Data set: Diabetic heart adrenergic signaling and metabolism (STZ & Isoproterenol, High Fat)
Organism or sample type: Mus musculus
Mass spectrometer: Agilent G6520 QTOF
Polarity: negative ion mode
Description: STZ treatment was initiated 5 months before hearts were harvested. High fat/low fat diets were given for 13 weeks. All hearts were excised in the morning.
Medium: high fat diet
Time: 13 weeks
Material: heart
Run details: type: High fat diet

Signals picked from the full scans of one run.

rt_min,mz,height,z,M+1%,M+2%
19.79,208.921,4.1e3,-,-,-
19.79,234.908,2.4e3,-,-,-
19.79,116.949,9.2e2,-,-,-
19.80,233.910,3.1e3,-,-,-
19.80,292.875,2.5e3,-,-,-
19.80,214.901,1.9e3,-,-,-
19.80,310.885,1.4e3,-,-,-
19.80,643.089,9.3e2,1,35,-
19.82,210.919,1.9e3,-,-,-
19.82,364.871,1.3e3,-,-,-
19.82,196.892,1.2e3,-,-,-
19.82,1112.945,1.0e3,-,-,-
19.82,449.273,9.8e2,-,-,-
19.87,366.902,9.1e2,-,-,-
19.89,337.040,1.0e3,-,-,-
19.90,244.998,1.8e3,-,-,-
19.90,513.020,1.5e3,-,-,-
19.90,151.029,9.4e2,-,-,-
19.90,337.036,9.0e2,-,-,-
19.92,419.967,3.8e3,-,-,-
19.92,406.998,1.2e3,-,-,-
19.94,441.948,1.0e3,-,-,-
19.95,304.044,2.6e3,-,-,-
19.95,435.045,1.5e3,-,-,-
19.95,390.002,1.2e3,-,-,-
19.95,439.032,9.3e2,-,-,-
19.95,775.026,8.5e2,-,-,-
19.97,421.964,1.7e3,-,-,-
19.97,737.051,1.4e3,1,34,-
19.97,423.007,1.3e3,-,-,-
19.97,441.952,1.1e3,-,-,-
19.99,428.028,2.6e3,-,-,-
19.99,425.999,1.7e3,-,-,-
19.99,653.111,1.6e3,1,33,-
19.99,389.998,1.4e3,-,-,-
19.99,372.034,1.3e3,-,-,-
19.99,385.999,1.3e3,-,-,-
19.99,449.011,9.7e2,-,-,-
20.00,561.952,4.0e3,1,33,-
20.00,450.011,3.5e3,1,19,14
20.00,360.056,3.4e3,-,-,-
20.00,753.043,2.7e3,1,39,-
20.00,1062.123,2.1e3,1,47,21
20.00,426.003,1.9e3,-,-,-
20.00,701.073,1.4e3,-,-,-
20.00,1040.139,1.4e3,1,51,-
20.00,431.998,1.1e3,-,-,-
20.00,1078.098,1.1e3,1,42,-
20.00,517.011,1.1e3,-,-,-
20.00,730.091,1.1e3,-,-,-
20.00,639.925,1.1e3,-,-,-
20.00,516.030,1.1e3,-,-,-
20.00,527.982,1.0e3,-,-,-
20.00,707.105,1.0e3,-,-,-
20.00,657.935,9.1e2,1,35,-
20.00,135.038,8.8e2,-,-,-
20.02,576.049,4.2e3,1,24,-
20.02,704.121,2.2e3,1,37,-
20.02,717.048,1.8e3,-,-,-
20.02,150.970,1.7e3,-,-,-
20.02,509.971,1.5e3,-,-,-
20.02,192.978,1.3e3,-,-,-
20.02,483.972,9.5e2,-,-,-
20.04,835.027,9.1e2,-,-,-
20.04,850.995,8.4e2,-,-,-
20.04,606.058,8.3e2,-,-,-
20.05,588.049,2.1e3,1,25,-
20.05,604.043,1.8e3,-,-,-
20.05,813.042,1.4e3,-,-,-
20.07,485.965,2.1e3,-,-,-
20.07,585.947,1.6e3,1,24,-
20.07,529.972,1.1e3,-,-,-
20.07,828.974,1.1e3,-,-,-
20.07,545.929,9.1e2,-,-,-
20.07,699.895,8.8e2,-,-,-
20.09,459.978,3.8e3,-,-,-
20.09,459.027,2.2e3,-,-,-
20.09,587.921,1.2e3,-,-,-
20.09,294.868,1.2e3,-,-,-
20.09,603.932,1.2e3,-,-,-
20.09,565.934,1.1e3,-,-,-
20.09,583.939,9.3e2,-,-,-
20.09,683.919,8.3e2,-,-,-
20.10,565.944,1.0e3,-,-,-
20.10,685.883,9.2e2,-,-,-
20.12,114.925,2.9e3,-,-,-
20.12,165.008,1.3e3,-,-,-
20.12,200.934,1.1e3,-,-,-
20.12,134.913,1.1e3,-,-,-
20.13,1033.900,2.8e3,1,29,-
20.13,121.020,1.8e3,-,-,-
20.13,428.831,1.0e3,-,-,-
20.15,254.963,2.5e3,-,-,-
20.15,454.803,1.1e3,-,-,-
20.15,260.894,9.7e2,-,-,-
20.15,358.860,8.5e2,-,-,-
20.17,452.790,1.2e3,-,-,-
20.17,256.895,1.0e3,-,-,-
20.18,330.865,3.3e3,-,-,-
20.18,158.918,1.8e3,-,-,-
20.20,356.836,3.2e3,-,-,-
20.20,450.814,2.0e3,-,-,-
20.20,360.857,1.3e3,-,-,-
20.20,472.798,1.0e3,-,-,-
20.22,336.869,3.7e3,-,-,-
20.22,298.851,1.2e3,-,-,-
20.22,476.799,8.5e2,-,-,-
20.23,96.962,3.6e3,-,-,-
20.23,214.879,1.9e3,-,-,-
20.25,394.827,2.7e3,-,-,-
20.25,414.826,1.4e3,-,-,-
20.25,237.889,1.1e3,-,-,-
20.25,220.887,9.7e2,-,-,-
20.27,256.890,1.2e3,-,-,-
20.27,175.935,9.8e2,-,-,-
20.28,434.819,1.7e3,-,-,-
20.28,178.874,1.6e3,-,-,-
20.28,340.860,1.0e3,-,-,-
20.30,118.943,2.6e3,-,-,-
20.30,1017.931,2.5e3,-,-,-
20.30,352.841,2.2e3,-,-,-
20.30,238.888,1.2e3,-,-,-
20.30,326.972,1.0e3,-,-,-
20.30,291.016,9.2e2,-,-,-
20.32,274.864,8.6e2,-,-,-
20.33,436.799,2.3e3,-,-,-
20.33,432.802,1.0e3,-,-,-
20.33,200.933,9.9e2,-,-,-
20.33,496.771,8.7e2,-,-,-
20.35,258.902,1.1e3,-,-,-
20.37,338.862,1.5e3,-,-,-
20.37,318.858,1.1e3,-,-,-
20.38,78.953,5.0e3,-,-,-
20.38,280.893,1.1e3,-,-,-
20.38,396.829,9.6e2,-,-,-
20.40,454.803,1.7e3,-,-,-
20.40,376.821,1.5e3,-,-,-
20.40,531.249,9.0e2,-,-,-
20.45,347.030,1.0e3,-,-,-
20.47,358.866,1.1e3,-,-,-
20.47,414.821,8.5e2,-,-,-
20.47,178.956,8.4e2,-,-,-
20.47,512.764,8.4e2,-,-,-
20.48,396.835,9.8e2,-,-,-
20.50,232.897,3.7e3,-,-,-
20.50,238.887,1.0e3,-,-,-
20.52,392.839,1.1e3,-,-,-
20.52,274.859,1.1e3,-,-,-
20.52,297.854,1.1e3,-,-,-
20.53,134.915,1.1e3,-,-,-
20.55,316.860,1.4e3,-,-,-
20.55,291.013,8.5e2,-,-,-
20.57,434.801,2.4e3,-,-,-
20.57,276.874,1.5e3,-,-,-
20.57,313.873,9.3e2,-,-,-
20.57,278.846,8.6e2,-,-,-
20.58,374.828,4.2e3,1,21,-
20.58,298.856,8.8e2,-,-,-
20.60,358.854,8.8e2,-,-,-
20.62,156.925,2.6e3,-,-,-
20.62,330.872,2.1e3,-,-,-
20.62,338.868,1.8e3,-,-,-
20.62,436.799,1.3e3,-,-,-
20.62,256.885,9.6e2,-,-,-
20.63,315.864,1.1e3,-,-,-
20.63,200.934,9.8e2,-,-,-
20.63,398.829,9.6e2,-,-,-
20.65,292.870,9.3e2,-,-,-
20.68,194.923,3.0e3,-,-,-
20.68,178.952,1.1e3,-,-,-
20.68,291.068,9.9e2,-,-,-
20.68,358.862,8.7e2,-,-,-
20.72,274.863,1.5e3,-,-,-
20.76,260.897,1.3e3,-,-,-
20.78,134.913,9.2e2,-,-,-
20.80,392.841,1.2e3,-,-,-
20.81,432.804,1.9e3,-,-,-
20.81,235.899,1.9e3,-,-,-
20.81,476.804,1.2e3,-,-,-
20.81,152.917,1.1e3,-,-,-
20.83,372.838,4.2e3,1,25,-
20.83,398.833,1.1e3,-,-,-
20.85,330.880,2.2e3,-,-,-
20.85,408.265,8.6e2,-,-,-
20.86,390.848,2.9e3,1,21,-
20.86,295.864,1.1e3,-,-,-
20.88,262.990,3.2e3,-,-,-
20.90,274.863,1.6e3,-,-,-
20.90,396.839,1.1e3,-,-,-
20.93,384.947,1.6e3,-,-,-
20.93,306.973,8.7e2,-,-,-
20.95,201.012,8.4e2,-,-,-
21.00,288.903,1.5e3,-,-,-
21.06,194.898,4.1e3,-,-,-
21.06,282.235,8.3e2,-,-,-
21.11,461.251,1.2e3,-,-,-
21.11,289.890,8.4e2,-,-,-
21.13,173.946,1.3e3,-,-,-
21.13,112.928,1.2e3,-,-,-
21.13,273.868,9.5e2,-,-,-
21.15,116.943,1.4e3,-,-,-
21.15,396.844,1.1e3,-,-,-
21.18,214.902,2.1e3,-,-,-
21.18,489.255,9.9e2,-,-,-
21.20,310.885,2.2e3,1,34,-
21.21,233.910,3.7e3,-,-,-
21.21,156.931,1.2e3,-,-,-
21.21,461.246,1.1e3,-,-,-
21.23,292.875,3.5e3,-,-,-
21.23,280.220,8.4e2,-,-,-
21.25,176.892,1.0e3,-,-,-
21.25,337.880,9.4e2,-,-,-
21.26,364.870,1.8e3,1,26,-
21.26,476.070,1.6e3,-,-,-
21.28,208.921,4.3e3,-,-,-
21.28,293.876,9.4e2,-,-,-
21.30,258.906,3.6e3,-,-,-
21.30,210.918,2.1e3,-,-,-
21.30,487.261,1.0e3,-,-,-
21.35,344.091,2.2e3,-,-,-
21.36,358.106,2.4e3,-,-,-
21.36,274.867,1.7e3,3,34,-
21.36,419.987,9.8e2,-,-,-
21.36,531.050,8.8e2,-,-,-
21.38,384.012,4.7e3,-,-,-
21.38,195.893,3.8e3,-,-,-
21.38,350.842,3.3e3,-,-,-
21.38,273.867,2.7e3,-,-,-
21.38,196.893,2.3e3,-,-,-
21.38,247.041,1.8e3,-,-,-
21.38,159.882,1.2e3,-,-,-
21.38,421.985,1.1e3,-,-,-
21.38,351.840,9.8e2,-,-,-
21.39,176.884,4.6e3,-,-,-
21.39,116.922,3.3e3,-,-,-
21.39,136.882,1.8e3,-,-,-
21.39,399.986,1.6e3,-,-,-
21.39,440.007,1.4e3,-,-,-
21.39,192.898,1.2e3,-,-,-
21.39,748.019,1.2e3,1,49,-
21.39,428.814,9.8e2,-,-,-
21.39,177.883,8.8e2,-,-,-
21.41,748.294,1.5e3,1,44,-
21.41,192.900,1.2e3,-,-,-
21.41,725.073,8.8e2,-,-,-
21.43,732.048,3.4e3,-,-,-
21.43,448.950,1.2e3,-,-,-
21.43,178.876,1.1e3,-,-,-
21.44,466.970,2.6e3,-,-,-
21.44,1080.082,9.4e2,-,-,-
21.44,388.975,9.2e2,-,-,-
21.46,747.293,3.2e3,-,-,-
21.46,447.945,2.4e3,-,-,-
21.46,1058.103,1.6e3,1,44,-
21.46,484.956,1.4e3,-,-,-
21.46,405.985,1.1e3,-,-,-
21.46,136.024,1.0e3,-,-,-
21.46,449.992,8.4e2,-,-,-
21.48,267.059,2.1e3,-,-,-
21.48,138.970,1.7e3,-,-,-
21.48,1095.330,1.4e3,1,67,30
21.48,445.995,9.7e2,-,-,-
21.49,420.950,2.0e3,-,-,-
21.49,756.013,1.4e3,-,-,-
21.49,740.021,1.2e3,-,-,-
21.49,1082.053,1.2e3,-,-,-
21.51,719.020,2.8e3,-,-,-
21.51,390.985,2.4e3,-,-,-
21.51,432.982,1.3e3,-,-,-
21.51,505.968,9.1e2,-,-,-
21.51,720.010,8.8e2,-,-,-
21.53,1103.030,1.6e3,-,-,-
21.53,371.007,1.4e3,-,-,-
21.53,564.934,1.3e3,1,36,-
21.53,983.968,1.1e3,-,-,-
21.53,486.950,8.3e2,-,-,-
21.54,150.970,2.2e3,-,-,-
21.56,755.008,4.7e3,-,-,-
21.56,426.982,3.1e3,-,-,-
21.56,719.027,2.8e3,-,-,-
21.56,582.944,1.3e3,-,-,-
21.56,449.997,1.2e3,-,-,-
21.58,577.033,4.5e3,-,-,-
21.58,703.043,2.0e3,-,-,-
21.58,737.011,1.4e3,-,-,-
21.58,1067.064,1.4e3,1,40,-
21.58,588.933,1.3e3,-,-,-
21.59,739.019,4.1e3,-,-,-
21.59,1066.076,2.8e3,-,-,-
21.59,1081.049,2.8e3,1,35,-
21.59,528.967,1.8e3,-,-,-
21.59,484.961,1.4e3,1,32,-
21.59,776.995,1.3e3,1,37,-
21.59,735.014,1.2e3,-,-,-
21.59,1088.056,9.6e2,-,-,-
21.59,306.975,8.8e2,-,-,-
21.61,386.978,1.8e3,1,17,-
21.61,174.942,1.1e3,-,-,-
21.61,156.932,9.0e2,-,-,-
21.63,450.993,4.0e3,-,-,-
21.63,407.986,2.8e3,1,43,-
21.63,408.983,1.3e3,-,-,-
21.64,425.998,5.1e3,-,-,-
21.64,510.957,2.3e3,-,-,-
21.64,1087.054,1.9e3,-,-,-
21.64,761.003,9.2e2,-,-,-
21.66,640.911,1.6e3,1,32,34
21.66,388.977,1.3e3,1,27,-
21.66,578.036,1.1e3,-,-,-
21.68,504.967,4.3e3,-,-,-
21.68,258.907,2.7e3,-,-,-
21.68,734.014,2.2e3,-,-,-
21.68,581.946,1.9e3,-,-,-
21.68,373.018,1.3e3,-,-,-
21.69,658.921,1.6e3,-,-,-
21.69,776.992,1.2e3,-,-,-
21.69,422.942,1.1e3,-,-,-
21.71,482.948,8.8e2,-,-,-
21.73,192.978,1.8e3,-,-,-
21.73,346.037,8.5e2,-,-,-
21.76,442.933,1.5e3,-,-,-
21.79,405.981,9.9e2,-,-,-
21.79,451.996,8.9e2,-,-,-
21.81,524.920,2.8e3,1,29,-
21.81,352.842,1.5e3,-,-,-
21.81,428.815,1.0e3,-,-,-
21.83,192.899,3.0e3,-,-,-
21.83,159.882,2.5e3,-,-,-
21.83,426.967,2.4e3,-,-,-
21.83,351.842,1.6e3,-,-,-
21.83,117.920,1.0e3,-,-,-
21.83,132.891,9.4e2,-,-,-
21.84,135.885,2.1e3,-,-,-
21.84,428.819,8.7e2,-,-,-
21.86,196.892,4.9e3,-,-,-
21.86,267.056,1.6e3,-,-,-
21.86,428.954,9.6e2,-,-,-
21.86,114.925,9.4e2,-,-,-
21.86,983.967,8.9e2,-,-,-
21.88,270.874,1.5e3,-,-,-
21.91,357.066,1.9e3,-,-,-
21.93,637.089,2.7e3,1,32,-
21.93,404.109,8.6e2,-,-,-
21.94,279.998,1.4e3,-,-,-
21.94,388.977,1.2e3,-,-,-
21.96,303.067,4.0e3,1,17,-
21.96,646.089,3.3e3,1,26,-
21.96,168.019,2.3e3,-,-,-
21.96,227.054,1.4e3,-,-,-
21.96,317.084,1.1e3,-,-,-
21.98,132.021,4.3e3,-,-,-
21.98,311.033,1.6e3,-,-,-
21.98,202.022,1.5e3,-,-,-
21.98,96.001,1.4e3,-,-,-
21.98,114.996,1.3e3,-,-,-
21.98,325.091,1.3e3,-,-,-
21.98,173.046,1.2e3,-,-,-
21.98,668.071,9.7e2,-,-,-
21.98,389.052,9.0e2,-,-,-
21.99,397.976,3.2e3,1,22,-
21.99,285.057,1.5e3,-,-,-
22.01,331.557,1.5e3,-,-,-
22.01,357.070,1.3e3,-,-,-
22.01,369.543,1.1e3,-,-,-
22.01,700.082,9.3e2,-,-,-
22.01,704.087,9.0e2,1,45,-
22.01,422.063,8.6e2,-,-,-
22.03,684.109,2.9e3,1,26,46
22.03,397.982,2.7e3,1,27,34
22.03,639.076,1.9e3,-,-,-
22.03,322.004,1.5e3,-,-,-
22.03,619.099,1.3e3,-,-,-
22.03,422.070,9.5e2,-,-,-
22.04,513.969,2.3e3,1,29,-
22.04,342.018,1.0e3,-,-,-
22.04,591.942,9.3e2,1,28,-
22.11,275.003,1.2e3,-,-,-
22.12,332.013,9.7e2,-,-,-
22.14,310.884,1.7e3,-,-,-
22.14,123.998,9.6e2,-,-,-
22.14,938.961,8.6e2,-,-,-
22.16,665.041,2.5e3,1,30,17
22.17,293.877,8.3e2,-,-,-
22.19,348.028,1.3e3,-,-,-
22.19,157.002,1.1e3,-,-,-
22.19,338.877,9.6e2,-,-,-
22.22,260.903,8.6e2,-,-,-
22.24,579.002,2.3e3,-,-,-
22.24,174.942,1.6e3,-,-,-
22.24,262.991,1.0e3,-,-,-
22.24,337.880,9.3e2,-,-,-
22.26,386.969,1.9e3,-,-,-
22.26,308.992,1.2e3,-,-,-
22.26,580.015,9.8e2,-,-,-
22.27,125.015,1.1e3,-,-,-
22.29,371.955,1.3e3,-,-,-
22.31,89.035,1.0e3,-,-,-
22.32,377.974,4.7e3,-,-,-
22.32,456.947,3.3e3,1,28,22
22.32,417.078,2.0e3,-,-,-
